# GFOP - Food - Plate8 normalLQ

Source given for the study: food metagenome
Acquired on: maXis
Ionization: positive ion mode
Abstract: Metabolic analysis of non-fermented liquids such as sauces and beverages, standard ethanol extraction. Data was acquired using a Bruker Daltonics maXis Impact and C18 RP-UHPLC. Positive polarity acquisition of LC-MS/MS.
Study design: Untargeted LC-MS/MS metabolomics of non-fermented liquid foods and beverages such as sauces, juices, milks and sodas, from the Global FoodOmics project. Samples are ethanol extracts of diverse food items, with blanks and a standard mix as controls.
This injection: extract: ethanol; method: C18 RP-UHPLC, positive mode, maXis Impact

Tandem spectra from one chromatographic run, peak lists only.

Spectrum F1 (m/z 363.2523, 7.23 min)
86.096 3
109.077 7
178.116 3
249.119 4
267.130 6
268.131 8
282.149 10
283.152 9
316.172 6
317.177 11
346.171 4
347.181 3
349.165 5
361.198 13
363.251 100

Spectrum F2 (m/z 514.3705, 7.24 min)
230.153 8
234.128 9
264.141 5
266.148 5
268.171 10
278.154 7
279.162 23
280.165 5
281.179 5
292.173 5
294.186 100
295.189 20
468.327 9
481.144 8
482.145 8
511.339 14
512.346 10
514.373 16

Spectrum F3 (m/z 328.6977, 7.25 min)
109.052 17
134.060 12
137.083 14
149.084 27
150.090 13
178.123 26
240.103 11
258.116 14
264.128 15
272.131 19
273.139 18
279.138 20
286.146 29
287.151 56
293.154 18
301.168 100
303.152 16
328.699 12

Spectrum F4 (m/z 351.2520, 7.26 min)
160.078 32
173.086 30
174.093 53
188.107 98
189.112 27
201.117 31
202.123 79
204.140 93
214.125 42
238.124 61
240.139 58
252.139 82
266.153 100
268.173 82
279.164 43
294.150 28
294.188 81
351.252 77

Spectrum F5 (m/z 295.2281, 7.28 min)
93.070 2
109.101 2
151.111 5
156.176 10
158.191 89
159.192 3
163.113 2
184.207 12
186.223 100
187.228 3

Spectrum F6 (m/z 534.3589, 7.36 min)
89.060 4
133.087 10
155.071 3
177.113 3
183.173 3
190.125 4
202.122 2
204.138 2
227.202 100
228.205 13
229.210 3
230.156 2
239.202 8
251.201 8
282.187 3
307.263 5
500.358 2
532.369 3

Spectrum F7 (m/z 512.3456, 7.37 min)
89.060 3
99.045 2
133.086 8
155.071 3
177.112 3
183.172 2
227.202 100
228.206 11
230.157 3
279.163 4
292.170 6
294.186 21
295.188 5
320.201 7
495.313 2
498.340 5
509.317 5
510.339 31

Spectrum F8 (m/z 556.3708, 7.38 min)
89.062 6
133.087 18
202.126 6
209.143 10
227.202 92
228.205 17
255.233 6
342.151 5
371.183 5
424.231 8
452.222 9
453.225 6
467.242 8
482.273 100
483.274 41
484.278 6
553.343 5
554.347 8

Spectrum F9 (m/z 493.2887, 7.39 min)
89.060 1
133.086 1
209.144 1
227.201 8
228.206 1
239.201 10
240.205 2
307.265 1
434.200 2
435.217 1
449.223 1
450.230 1
463.241 9
464.244 5
478.264 31
479.265 12
480.274 2
493.287 100

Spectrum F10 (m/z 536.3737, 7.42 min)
89.060 6
121.101 3
133.088 16
177.115 4
199.171 3
209.142 6
227.202 100
228.205 15
239.200 11
251.199 3
255.237 3
297.244 8
307.263 13
323.259 14
324.197 6
519.312 3
534.300 3
534.357 7

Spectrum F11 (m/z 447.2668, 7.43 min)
227.202 72
254.155 73
265.148 21
266.155 22
267.163 18
268.170 27
280.171 24
282.187 33
294.150 32
308.167 31
310.181 100
311.185 24
401.189 18
431.234 81
432.240 21
444.292 30
445.294 20
447.267 76

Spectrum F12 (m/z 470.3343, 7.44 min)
227.201 11
228.206 2
437.224 12
438.229 6
452.248 41
453.251 19
454.254 3
467.272 100
468.275 57

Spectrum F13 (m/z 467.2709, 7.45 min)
227.201 1
437.225 9
438.228 3
439.234 1
452.248 37
453.252 12
454.256 2
467.272 100

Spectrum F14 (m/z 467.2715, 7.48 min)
227.203 2
423.206 1
424.213 1
437.224 9
438.229 4
439.240 1
452.247 37
453.251 13
454.254 2
467.271 100

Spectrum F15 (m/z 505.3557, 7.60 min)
89.061 6
95.086 3
97.102 3
109.102 3
121.102 6
123.116 3
133.087 11
135.117 3
177.112 7
178.125 3
191.179 2
209.191 3
253.217 100
254.221 16
255.223 3
305.163 2
488.319 3
502.363 4

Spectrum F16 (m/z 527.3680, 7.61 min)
133.087 21
177.115 9
202.118 8
227.201 33
230.157 10
253.217 100
254.218 21
266.157 15
279.164 11
294.185 59
295.180 11
296.200 9
470.346 15
498.377 8
524.348 17
525.288 19
525.352 13
527.361 9

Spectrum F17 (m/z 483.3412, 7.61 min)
89.061 8
121.103 5
123.117 3
133.086 11
135.117 4
165.093 3
177.112 5
207.103 33
208.106 3
231.103 5
249.115 5
253.216 100
254.220 15
393.210 3
436.263 4
450.281 6
452.265 3
452.298 5

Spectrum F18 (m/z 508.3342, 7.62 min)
89.062 5
109.101 6
133.083 8
135.116 6
149.136 4
253.217 100
254.221 30
255.217 4
287.121 5
305.127 4
349.186 6
473.273 4
474.228 5
488.315 8
495.303 4
505.286 8
506.321 9
508.335 8

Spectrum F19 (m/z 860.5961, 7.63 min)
89.060 5
133.086 13
177.112 6
253.217 100
254.220 19
297.243 3
385.295 2
843.568 4
860.595 15

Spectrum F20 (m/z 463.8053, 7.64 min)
147.080 5
165.092 35
189.090 14
191.106 2
196.084 2
207.102 100
208.105 9
231.102 14
249.114 5
253.216 20
254.221 4

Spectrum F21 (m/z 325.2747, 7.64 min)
238.122 33
242.154 63
252.138 60
253.146 51
254.148 33
262.122 33
264.141 20
266.152 47
267.162 50
268.168 22
280.135 100
281.137 39
281.178 36
282.180 37
294.148 45
295.157 76
296.164 43
309.174 48

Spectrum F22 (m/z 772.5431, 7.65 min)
89.061 4
133.086 9
177.113 4
253.217 100
254.220 18
297.243 3
755.517 3
772.543 8

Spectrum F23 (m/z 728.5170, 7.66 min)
89.061 3
133.086 8
177.113 4
253.217 100
254.220 19
297.243 3
711.490 3
728.517 6

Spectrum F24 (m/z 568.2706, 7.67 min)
188.108 3
297.149 4
339.160 22
340.165 5
379.156 2
380.162 3
381.171 100
382.174 26
383.176 3
568.270 6

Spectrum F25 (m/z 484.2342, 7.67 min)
165.089 13
166.092 3
189.091 12
207.102 100
208.105 9
228.139 6
231.101 12
232.106 2
249.112 9
264.114 13
265.124 4
266.113 7
311.160 3
353.175 4
395.184 7
481.285 6
482.305 4
482.349 4

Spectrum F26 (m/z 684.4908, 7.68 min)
89.061 3
133.086 6
177.113 3
253.217 100
254.220 18
667.464 2
684.490 3

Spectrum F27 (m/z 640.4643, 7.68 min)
89.061 2
133.086 5
177.113 2
253.217 100
254.220 19

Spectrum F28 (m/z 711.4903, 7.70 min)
89.060 4
133.086 9
177.111 4
241.215 2
253.217 100
254.220 17
255.225 2
297.241 2
307.264 2
309.279 12
310.283 2
323.258 6
325.273 3

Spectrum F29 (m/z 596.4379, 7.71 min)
133.086 4
253.217 100
254.220 19

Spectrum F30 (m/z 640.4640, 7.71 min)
89.060 2
133.086 5
253.217 100
254.220 18

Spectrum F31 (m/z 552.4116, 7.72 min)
133.086 2
253.217 100
254.220 19

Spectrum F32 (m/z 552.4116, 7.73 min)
133.086 2
253.217 100
254.220 19

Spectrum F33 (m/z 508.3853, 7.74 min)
253.217 100
254.220 20

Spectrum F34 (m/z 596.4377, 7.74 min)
89.061 3
133.086 5
177.112 2
253.217 100
254.219 18

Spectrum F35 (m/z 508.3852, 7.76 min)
253.217 100
254.220 18

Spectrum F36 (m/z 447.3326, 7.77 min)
89.063 7
95.085 7
111.046 5
129.054 13
135.116 10
147.063 8
165.076 5
202.122 6
228.134 8
230.152 10
253.218 100
254.219 21
375.215 6
385.189 7
387.163 5
429.255 6
430.265 6
444.327 7

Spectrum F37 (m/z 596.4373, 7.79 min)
89.060 4
133.086 6
177.112 2
253.216 100
254.220 18
307.262 4

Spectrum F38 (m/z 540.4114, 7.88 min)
123.117 5
133.087 3
230.154 2
241.216 100
242.220 19
283.264 7
340.321 28
341.325 7
537.341 2

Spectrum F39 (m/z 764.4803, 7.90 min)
89.060 23
131.070 6
133.086 52
177.112 22
263.237 6
283.263 19
307.263 81
308.266 18
309.278 87
310.283 20
437.233 6
481.262 6
525.286 7
613.341 7
760.486 7
761.500 100
761.946 14
762.503 47

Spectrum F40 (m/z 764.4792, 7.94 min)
89.060 21
133.086 51
134.090 5
177.112 23
283.262 24
284.264 5
307.263 56
308.266 14
309.278 100
310.282 22
481.259 6
525.285 7
569.315 6
613.338 6
761.498 32
761.941 9
762.450 8
762.504 14

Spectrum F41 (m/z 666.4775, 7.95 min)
89.060 11
133.086 19
177.111 8
255.230 4
279.231 100
280.235 20
281.237 2
283.263 31
284.265 5
307.262 4
309.278 21
310.282 4
325.273 12
481.262 2
525.286 4
569.311 3
613.342 3
664.724 3

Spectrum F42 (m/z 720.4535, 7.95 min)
89.060 18
133.086 38
177.111 16
283.262 33
284.266 6
307.262 25
308.265 5
309.278 100
310.281 23
393.208 5
437.234 5
481.259 7
525.286 6
569.313 9
613.339 7
657.362 6
717.472 34
718.475 12

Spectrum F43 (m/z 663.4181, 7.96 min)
89.060 21
133.086 46
177.112 16
255.232 20
279.232 100
280.235 15
283.262 77
284.267 16
307.264 7
309.278 70
310.282 18
319.225 5
393.206 6
437.233 6
481.261 8
525.288 12
569.314 12
613.338 7

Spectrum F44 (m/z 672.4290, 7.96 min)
87.044 5
89.060 18
133.086 39
177.113 13
255.231 4
283.262 31
284.267 6
307.263 10
309.278 100
310.281 19
437.234 4
481.260 6
525.286 9
569.313 7
613.337 5
669.409 4
670.730 4
672.435 35

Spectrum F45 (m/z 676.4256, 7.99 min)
87.045 7
89.060 20
133.086 38
177.111 14
267.230 12
283.262 45
284.266 7
303.232 8
307.259 7
309.278 100
310.281 27
437.234 5
481.260 8
525.285 9
569.312 8
613.341 6
673.445 38
674.450 15

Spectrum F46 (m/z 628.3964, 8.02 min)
87.044 5
89.060 18
111.044 3
133.085 34
137.059 4
177.110 13
283.261 19
284.264 4
303.229 6
307.260 3
309.277 100
310.281 22
311.283 3
437.233 3
481.260 4
494.338 3
525.283 5
569.312 4

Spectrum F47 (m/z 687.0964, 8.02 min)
87.044 4
89.060 17
133.085 28
135.115 2
175.094 3
177.111 11
221.136 2
265.250 5
283.262 12
284.264 3
303.229 5
309.277 100
310.280 23
311.285 3
481.258 3
525.284 4
569.310 4
613.336 3

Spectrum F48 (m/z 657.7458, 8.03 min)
87.044 5
89.060 16
121.100 3
133.085 31
135.116 3
155.070 2
177.110 12
221.137 3
265.251 4
267.230 70
268.233 20
283.260 11
309.276 100
310.280 23
311.283 3
481.258 3
525.284 3
569.307 3

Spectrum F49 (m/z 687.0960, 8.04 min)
87.044 3
89.060 13
131.068 2
133.085 26
135.115 2
137.058 2
155.069 3
177.111 12
265.250 3
283.261 8
284.263 2
309.276 100
310.279 23
311.281 3
481.258 2
525.282 3
569.307 3
613.335 2

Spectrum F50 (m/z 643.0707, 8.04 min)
87.044 4
89.059 15
113.060 2
121.099 3
131.069 3
133.084 27
134.088 3
135.115 3
137.059 3
155.070 3
177.110 11
265.250 3
283.260 11
309.276 100
310.279 21
311.283 2
525.284 3
569.313 3

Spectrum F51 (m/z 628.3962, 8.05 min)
87.044 5
89.060 16
121.100 3
133.085 26
134.088 2
135.115 3
155.070 4
177.111 9
265.251 4
283.261 12
309.276 100
310.280 21
311.283 3
437.230 2
481.260 3
525.282 2
569.308 2
628.403 14

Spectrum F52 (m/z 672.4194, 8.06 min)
87.044 4
89.059 16
113.058 2
121.100 3
131.069 2
133.085 27
135.115 2
155.069 2
175.095 2
177.110 9
255.229 3
265.250 4
283.260 4
309.276 100
310.279 22
311.279 3
569.309 2
672.429 12

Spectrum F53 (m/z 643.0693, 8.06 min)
87.045 5
89.059 16
113.059 2
121.100 2
131.068 3
133.084 28
135.117 2
137.057 2
155.069 3
177.110 9
247.240 3
255.229 3
265.250 4
283.260 8
309.276 100
310.279 24
311.283 3
569.308 2

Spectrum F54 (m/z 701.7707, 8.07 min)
87.043 3
89.060 13
113.059 2
133.084 25
177.111 10
265.250 4
267.229 6
309.276 100
310.279 21
311.282 3
525.282 2

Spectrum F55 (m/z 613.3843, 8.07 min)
87.044 4
89.059 19
99.043 2
109.099 2
121.101 3
133.084 31
135.116 4
137.058 3
155.068 4
177.111 11
178.117 3
247.240 3
265.250 7
267.229 45
268.232 9
283.260 6
309.275 100
310.279 23

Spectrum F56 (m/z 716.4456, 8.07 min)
87.044 2
89.059 12
131.070 2
133.085 26
134.088 2
155.069 2
175.093 2
177.110 10
221.136 2
255.229 75
256.233 15
265.251 3
283.259 3
309.276 100
310.279 20
311.285 3
481.256 2
569.310 2

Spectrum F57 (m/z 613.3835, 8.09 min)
87.044 4
89.059 18
95.085 3
111.043 3
121.099 3
131.068 3
133.084 37
134.087 3
135.115 4
155.067 3
177.110 13
265.250 5
267.228 14
268.231 3
283.260 6
309.275 100
310.279 21
415.250 3

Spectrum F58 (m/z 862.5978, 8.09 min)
89.059 4
133.084 12
177.110 6
255.229 100
256.232 18
283.260 3
299.255 2
309.275 6
387.306 2
845.572 4
862.599 15

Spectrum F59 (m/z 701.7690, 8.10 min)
87.044 2
89.060 11
133.084 23
135.116 2
155.068 2
177.110 8
265.251 2
267.229 14
268.232 4
309.275 100
310.278 22
311.283 4

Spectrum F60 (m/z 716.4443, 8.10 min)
87.044 2
89.059 12
131.067 3
133.084 26
177.110 11
255.229 52
256.232 9
265.249 2
283.260 6
305.244 8
309.275 100
310.278 21
311.282 3
714.527 3
716.454 7

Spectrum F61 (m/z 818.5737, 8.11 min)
89.059 4
133.085 9
177.110 4
255.229 100
256.233 18
299.255 2
309.276 2
801.547 3
818.574 11

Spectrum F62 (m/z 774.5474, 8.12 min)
89.059 3
133.084 9
177.110 4
255.229 100
256.232 18
757.522 4
774.548 9

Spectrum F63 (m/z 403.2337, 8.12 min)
173.082 16
174.089 43
188.105 85
189.109 16
202.121 41
213.112 38
216.136 18
228.135 78
255.229 17
332.148 15
345.156 18
347.172 22
359.172 17
373.187 100
374.191 32
387.202 25
388.210 44
403.234 76

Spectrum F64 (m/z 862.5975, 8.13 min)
87.043 3
89.059 13
133.084 28
175.094 3
177.110 12
221.136 3
255.229 71
256.233 14
283.259 10
305.244 8
309.275 100
310.278 20
311.280 3
331.168 3
375.196 3
419.223 2
525.285 3
862.598 5

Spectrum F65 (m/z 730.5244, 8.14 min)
89.060 3
133.085 7
177.111 3
255.230 100
256.233 19
713.498 3
730.525 6

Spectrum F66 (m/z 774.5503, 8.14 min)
89.060 3
133.085 8
177.111 4
255.230 100
256.233 18
757.525 2
774.550 7

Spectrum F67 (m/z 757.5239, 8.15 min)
89.060 3
133.085 6
177.111 3
255.230 100
256.233 18

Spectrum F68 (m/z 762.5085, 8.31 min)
281.249 3
282.252 3
283.255 2
309.280 2
762.509 100

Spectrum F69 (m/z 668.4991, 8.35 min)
89.061 2
133.087 5
281.250 100
282.253 21

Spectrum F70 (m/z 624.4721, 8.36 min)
133.087 4
281.250 100
282.253 21
622.033 5

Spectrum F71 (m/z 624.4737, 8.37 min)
89.061 2
133.087 4
281.250 100
282.254 21
622.034 5

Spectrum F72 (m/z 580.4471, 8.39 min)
133.087 3
281.250 100
282.254 20

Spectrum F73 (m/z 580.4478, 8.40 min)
133.087 3
281.250 100
282.254 21
283.257 2

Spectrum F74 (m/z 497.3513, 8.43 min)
243.123 1
281.181 2
281.250 1
282.185 1
282.255 1
283.257 1
306.190 1
466.317 1
481.340 2
482.342 1
497.352 100
